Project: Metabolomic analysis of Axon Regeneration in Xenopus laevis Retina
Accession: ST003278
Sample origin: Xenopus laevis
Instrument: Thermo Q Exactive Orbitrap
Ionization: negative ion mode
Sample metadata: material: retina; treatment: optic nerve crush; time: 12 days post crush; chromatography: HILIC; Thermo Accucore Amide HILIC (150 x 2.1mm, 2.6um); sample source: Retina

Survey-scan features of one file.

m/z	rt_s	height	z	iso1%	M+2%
156.056	214	2.7e5	-	-	-
209.068	214	2.1e5	-	-	-
206.012	214	1.2e5	-	-	-
161.071	214	8.0e4	-	-	-
87.721	215	9.8e4	-	-	-
119.993	215	8.9e4	-	-	-
73.969	215	6.3e4	-	-	-
381.160	219	2.3e5	-	-	-
187.106	219	2.2e5	-	-	-
203.799	219	1.1e5	-	-	-
250.111	219	6.7e4	-	-	-
215.138	221	2.2e5	-	-	-
98.906	221	8.4e4	-	-	-
142.896	222	2.3e5	-	-	-
244.985	222	1.5e5	-	-	-
105.959	222	1.3e5	-	-	-
194.924	222	1.2e5	-	-	-
139.001	222	1.1e5	-	-	-
144.893	222	1.1e5	-	-	-
179.862	222	1.0e5	-	-	-
314.112	222	8.6e4	-	-	-
182.988	222	6.8e4	-	-	-
165.000	223	2.6e5	-	-	-
156.056	223	2.5e5	-	-	-
177.865	223	1.9e5	-	-	-
228.994	223	1.6e5	-	-	-
198.839	223	1.5e5	-	-	-
192.051	223	1.2e5	-	-	-
180.813	223	8.5e4	-	-	-
298.097	223	6.1e4	-	-	-
144.942	223	5.5e4	-	-	-
107.993	224	2.1e5	-	-	-
135.970	225	1.4e5	-	-	-
209.833	226	1.7e5	-	-	-
159.868	226	1.7e5	-	-	-
336.078	226	1.1e5	-	-	-
125.899	226	8.7e4	-	-	-
144.894	226	7.7e4	-	-	-
131.070	227	6.5e4	-	-	-
133.040	228	7.7e4	-	-	-
124.954	228	6.7e4	-	-	-
216.900	228	6.0e4	-	-	-
259.816	229	2.0e5	-	-	-
117.055	229	1.1e5	-	-	-
113.023	229	8.3e4	-	-	-
194.988	229	8.2e4	-	-	-
178.977	229	5.9e4	-	-	-
87.716	230	1.4e5	-	-	-
138.979	230	1.0e5	-	-	-
441.681	230	6.4e4	-	-	-
176.836	231	6.0e4	-	-	-
173.108	231	5.7e4	-	-	-
187.862	231	5.5e4	-	-	-
185.865	232	1.3e5	-	-	-
789.424	232	1.1e5	-	-	-
439.684	232	7.2e4	-	-	-
158.081	232	6.7e4	-	-	-
121.028	234	1.4e5	-	-	-
81.977	234	6.1e4	-	-	-
159.868	235	1.4e5	-	-	-
152.924	235	6.2e4	-	-	-
187.928	235	5.8e4	-	-	-
220.098	235	4.7e4	-	-	-
91.025	236	2.5e5	-	-	-
101.023	236	1.2e5	-	-	-
219.090	236	1.1e5	-	-	-
144.893	236	7.3e4	-	-	-
250.112	236	6.2e4	-	-	-
91.021	238	2.1e5	-	-	-
156.056	238	1.8e5	-	-	-
90.518	238	1.2e5	-	-	-
83.024	239	9.1e4	-	-	-
328.128	239	6.5e4	-	-	-
241.758	240	6.2e4	-	-	-
157.050	240	5.2e4	-	-	-
172.092	241	2.2e5	-	-	-
128.932	241	1.4e5	-	-	-
91.030	242	8.4e4	-	-	-
87.720	242	8.0e4	-	-	-
211.065	242	6.5e4	-	-	-
181.081	242	6.4e4	-	-	-
156.056	244	2.3e5	-	-	-
214.880	244	1.6e5	-	-	-
309.958	244	1.5e5	-	-	-
160.953	244	7.6e4	-	-	-
91.072	245	1.6e5	-	-	-
91.040	245	8.4e4	-	-	-
115.039	246	1.6e5	-	-	-
68.994	246	1.4e5	-	-	-
297.959	246	1.2e5	-	-	-
159.065	246	9.2e4	-	-	-
182.896	246	8.4e4	-	-	-
90.965	246	7.8e4	-	-	-
90.916	246	6.8e4	-	-	-
133.013	247	8.7e4	-	-	-
158.081	247	8.1e4	-	-	-
103.014	248	2.0e5	-	-	-
90.983	248	1.8e5	-	-	-
90.910	248	1.3e5	-	-	-
81.977	248	8.7e4	-	-	-
789.463	249	1.4e5	-	-	-
71.012	249	8.0e4	-	-	-
91.490	250	1.2e5	-	-	-
90.518	250	1.0e5	-	-	-
72.992	250	5.1e4	-	-	-
160.975	251	2.5e5	-	-	-
162.840	251	1.9e5	-	-	-
138.019	251	1.3e5	-	-	-
87.719	251	1.3e5	-	-	-
159.878	251	8.1e4	-	-	-
789.451	251	7.7e4	-	-	-
87.007	252	2.6e5	-	-	-
130.983	252	1.2e5	-	-	-
134.046	252	8.1e4	-	-	-
128.034	252	6.4e4	-	-	-
126.935	253	1.5e5	-	-	-
111.019	253	1.1e5	-	-	-
130.050	253	9.6e4	-	-	-
125.023	253	7.4e4	-	-	-
182.988	253	7.4e4	-	-	-
73.969	253	4.2e4	-	-	-
98.023	254	1.2e5	-	-	-
231.931	254	9.7e4	-	-	-
148.949	254	9.7e4	-	-	-
90.963	255	1.1e5	-	-	-
125.899	255	1.0e5	-	-	-
225.796	256	1.6e5	-	-	-
90.953	256	1.5e5	-	-	-
90.933	256	1.5e5	-	-	-
129.029	256	1.1e5	-	-	-
325.184	256	9.6e4	-	-	-
191.854	257	2.3e5	-	-	-
172.993	257	1.9e5	-	-	-
311.975	257	1.2e5	-	-	-
129.018	257	8.2e4	-	-	-
143.034	257	8.2e4	-	-	-
141.867	257	6.3e4	-	-	-
206.944	257	6.3e4	-	-	-
309.102	257	6.1e4	-	-	-
131.070	258	1.0e5	-	-	-
125.898	258	9.4e4	-	-	-
173.081	258	8.9e4	-	-	-
87.711	258	8.3e4	-	-	-
180.813	258	7.5e4	-	-	-
789.401	259	7.0e4	-	-	-
91.026	260	2.0e5	-	-	-
156.056	260	1.6e5	-	-	-
90.924	260	7.9e4	-	-	-
99.007	261	1.0e5	-	-	-
105.959	261	7.0e4	-	-	-
87.715	262	1.2e5	-	-	-
87.712	262	9.4e4	-	-	-
789.417	263	1.1e5	-	-	-
156.056	264	1.3e5	-	-	-
157.050	264	5.2e4	-	-	-
81.977	266	7.8e4	-	-	-
206.012	266	3.9e4	-	-	-
117.018	267	2.7e5	-	-	-
106.021	267	2.3e5	-	-	-
178.833	267	1.2e5	-	-	-
135.029	267	1.1e5	-	-	-
87.715	268	1.5e5	-	-	-
137.023	268	8.8e4	-	-	-
90.910	269	1.5e5	-	-	-
87.715	269	9.8e4	-	-	-
98.023	270	1.4e5	-	-	-
162.842	270	7.1e4	-	-	-
176.836	271	1.1e5	-	-	-
309.958	271	6.0e4	-	-	-
145.941	272	2.3e5	-	-	-
105.959	272	7.4e4	-	-	-
94.010	273	1.9e5	-	-	-
203.947	273	1.4e5	-	-	-
107.022	273	8.9e4	-	-	-
91.490	273	8.7e4	-	-	-
159.878	273	5.7e4	-	-	-
87.716	274	1.0e5	-	-	-
123.901	275	2.1e5	-	-	-
172.091	275	1.9e5	-	-	-
159.844	275	1.5e5	-	-	-
90.910	275	1.0e5	-	-	-
159.869	275	9.9e4	-	-	-
160.953	275	8.5e4	-	-	-
215.138	276	1.2e5	-	-	-
789.446	276	1.2e5	-	-	-
87.717	276	7.6e4	-	-	-
91.018	277	2.7e5	-	-	-
121.013	277	2.0e5	-	-	-
87.720	277	7.6e4	-	-	-
90.986	278	2.8e5	-	-	-
130.013	278	1.9e5	-	-	-
125.899	278	1.7e5	-	-	-
179.841	278	1.1e5	-	-	-
202.802	278	9.4e4	-	-	-
126.979	278	8.5e4	-	-	-
87.716	279	1.1e5	-	-	-
134.046	279	5.8e4	-	-	-
133.040	280	5.6e4	-	-	-
162.835	280	5.0e4	-	-	-
153.868	281	6.0e4	-	-	-
182.896	282	1.1e5	-	-	-
94.989	282	7.6e4	-	-	-
164.837	282	6.4e4	-	-	-
149.023	282	4.5e4	-	-	-
72.992	282	4.2e4	-	-	-
119.034	283	1.6e5	-	-	-
172.091	283	1.5e5	-	-	-
181.081	283	7.1e4	-	-	-
195.815	283	6.9e4	-	-	-
102.018	283	6.7e4	-	-	-
128.034	283	6.0e4	-	-	-
127.039	283	4.1e4	-	-	-
381.160	285	9.4e4	-	-	-
162.842	286	6.6e4	-	-	-
158.081	286	5.2e4	-	-	-
161.071	286	4.9e4	-	-	-
179.902	289	1.2e5	-	-	-
192.051	289	9.2e4	-	-	-
250.112	289	9.1e4	-	-	-
299.866	289	5.9e4	-	-	-
192.928	290	1.5e5	-	-	-
172.091	290	1.4e5	-	-	-
258.819	290	9.4e4	-	-	-
135.970	290	7.4e4	-	-	-
164.926	290	7.1e4	-	-	-
219.090	290	5.0e4	-	-	-
447.672	290	4.9e4	-	-	-
131.070	291	5.4e4	-	-	-
194.988	291	5.2e4	-	-	-
130.050	291	4.7e4	-	-	-
129.018	292	6.0e4	-	-	-
253.827	293	1.1e5	-	-	-
223.849	294	2.6e5	-	-	-
203.844	294	2.1e5	-	-	-
177.844	294	2.1e5	-	-	-
211.065	294	1.7e5	-	-	-
265.851	294	1.5e5	-	-	-
179.841	294	1.4e5	-	-	-
161.849	294	1.4e5	-	-	-
157.862	294	1.1e5	-	-	-
215.868	294	9.5e4	-	-	-
256.822	294	9.0e4	-	-	-
87.713	294	5.2e4	-	-	-
91.016	297	7.5e4	-	-	-
789.456	297	4.9e4	-	-	-
126.979	297	4.4e4	-	-	-
221.842	297	3.9e4	-	-	-
992.545	297	3.6e4	-	-	-
178.977	297	2.7e4	-	-	-
87.717	298	5.5e4	-	-	-
91.052	298	4.3e4	-	-	-
90.518	298	3.6e4	-	-	-
267.848	299	6.7e4	-	-	-
261.813	299	6.5e4	-	-	-
119.993	299	4.6e4	-	-	-
168.989	299	2.5e4	-	-	-
170.870	300	2.8e5	-	-	-
123.901	300	2.8e5	-	-	-
203.799	300	2.8e5	-	-	-
445.675	300	2.7e5	-	-	-
180.899	300	2.6e5	-	-	-
235.083	300	2.5e5	-	-	-
172.091	300	2.2e5	-	-	-
223.849	300	2.1e5	-	-	-
471.710	300	2.1e5	-	-	-
172.867	300	2.0e5	-	-	-
409.656	300	1.6e5	-	-	-
417.644	300	1.4e5	-	-	-
236.096	300	1.4e5	-	-	-
179.841	300	1.4e5	-	-	-
465.719	300	1.3e5	-	-	-
125.899	300	1.2e5	-	-	-
102.956	300	1.2e5	-	-	-
473.707	300	1.1e5	-	-	-
179.902	300	9.9e4	-	-	-
222.080	300	9.6e4	-	-	-
163.846	300	9.3e4	-	-	-
135.970	300	7.3e4	-	-	-
126.880	300	6.5e4	-	-	-
159.869	300	6.1e4	-	-	-
416.608	300	6.0e4	-	-	-
211.830	300	5.9e4	-	-	-
435.692	300	5.6e4	-	-	-
169.873	300	5.5e4	-	-	-
418.605	300	5.4e4	-	-	-
178.833	300	4.6e4	-	-	-
96.959	300	4.2e4	-	-	-
171.870	300	3.9e4	-	-	-
257.053	300	3.9e4	-	-	-
128.877	300	3.3e4	-	-	-
305.963	300	3.2e4	-	-	-
159.979	300	2.5e4	-	-	-
180.972	301	5.9e4	-	-	-
223.798	301	4.0e4	-	-	-
127.014	303	1.3e4	-	-	-
153.868	304	5.4e4	-	-	-
186.103	307	2.7e5	-	-	-
82.953	307	2.0e5	-	-	-
146.938	307	1.8e5	-	-	-
442.682	307	1.7e4	-	-	-
254.125	307	1.6e4	-	-	-
87.714	307	1.3e4	-	-	-
129.030	307	1.3e4	-	-	-
173.087	307	1.2e4	-	-	-
87.712	307	1.0e4	-	-	-
220.797	307	9.8e3	-	-	-
187.861	309	2.2e5	-	-	-
138.859	309	1.3e5	-	-	-
90.997	309	7.3e4	-	-	-
91.025	309	4.6e4	-	-	-
90.978	309	4.6e4	-	-	-
91.018	309	4.6e4	-	-	-
90.518	309	1.7e4	-	-	-
172.064	309	1.3e4	-	-	-
197.816	309	1.1e4	-	-	-
195.738	309	1.0e4	-	-	-
90.979	312	5.6e4	-	-	-
91.030	312	1.2e4	-	-	-
91.022	312	1.1e4	-	-	-
252.109	312	9.9e3	-	-	-
469.713	313	1.0e5	-	-	-
467.716	313	8.7e4	-	-	-
256.822	313	4.6e4	-	-	-
162.835	313	3.9e4	-	-	-
260.816	313	1.5e4	-	-	-
173.925	313	7.2e3	-	-	-
137.008	314	2.6e5	-	-	-
187.860	314	1.7e5	-	-	-
232.109	314	4.8e4	-	-	-
219.090	314	1.5e4	-	-	-
134.894	315	9.2e4	-	-	-
82.953	317	2.2e5	-	-	-
138.859	317	1.2e5	-	-	-
90.979	317	9.6e4	-	-	-
90.994	317	7.3e4	-	-	-
91.026	317	6.1e4	-	-	-
91.009	317	4.3e4	-	-	-
162.842	317	3.2e4	-	-	-
195.805	319	3.8e4	-	-	-
250.884	319	8.7e3	-	-	-
197.802	320	4.4e4	-	-	-
421.227	320	1.2e4	-	-	-
87.722	320	1.2e4	-	-	-
172.092	321	3.1e4	-	-	-
386.075	321	2.7e4	-	-	-
256.050	322	2.8e5	1	13	40
189.858	322	2.4e5	-	-	-
144.922	322	1.9e5	-	-	-
235.084	322	1.9e5	-	-	-
223.849	322	1.3e5	-	-	-
203.799	322	1.3e5	-	-	-
221.800	322	1.2e5	-	-	-
157.872	322	1.0e5	-	-	-
223.798	322	9.9e4	-	-	-
177.844	322	8.3e4	-	-	-
179.841	322	8.0e4	-	-	-
182.896	322	7.5e4	-	-	-
381.160	322	7.4e4	-	-	-
307.961	322	6.9e4	-	-	-
127.896	322	6.7e4	-	-	-
222.080	322	6.7e4	-	-	-
305.963	322	6.7e4	-	-	-
411.653	322	6.4e4	-	-	-
94.924	322	5.9e4	-	-	-
415.647	322	5.6e4	-	-	-
191.855	322	5.6e4	-	-	-
163.846	322	5.4e4	-	-	-
244.985	322	5.4e4	-	-	-
126.880	322	5.1e4	-	-	-
203.844	322	5.1e4	-	-	-
135.970	322	4.9e4	-	-	-
265.851	322	4.8e4	-	-	-
161.849	322	4.8e4	-	-	-
250.112	322	4.6e4	-	-	-
246.125	322	4.4e4	-	-	-
68.994	322	4.1e4	-	-	-
215.868	322	3.9e4	-	-	-
211.831	322	3.9e4	-	-	-
236.096	322	3.8e4	-	-	-
125.872	322	3.7e4	-	-	-
87.717	322	3.6e4	-	-	-
184.886	322	3.6e4	-	-	-
240.855	322	3.3e4	-	-	-
217.860	322	3.3e4	-	-	-
232.109	322	3.2e4	-	-	-
299.866	322	3.1e4	-	-	-
260.141	322	2.8e4	-	-	-
194.915	322	2.8e4	-	-	-
417.644	322	2.7e4	-	-	-
473.707	322	2.6e4	-	-	-
297.869	322	2.4e4	-	-	-
118.004	322	1.9e4	-	-	-
209.061	322	1.8e4	-	-	-
383.157	322	1.6e4	-	-	-
309.958	322	1.5e4	-	-	-
188.971	322	1.2e4	-	-	-
186.103	323	2.3e5	1	16	-
172.867	323	2.1e5	-	-	-
200.119	323	1.8e5	-	-	-
214.135	323	1.8e5	-	-	-
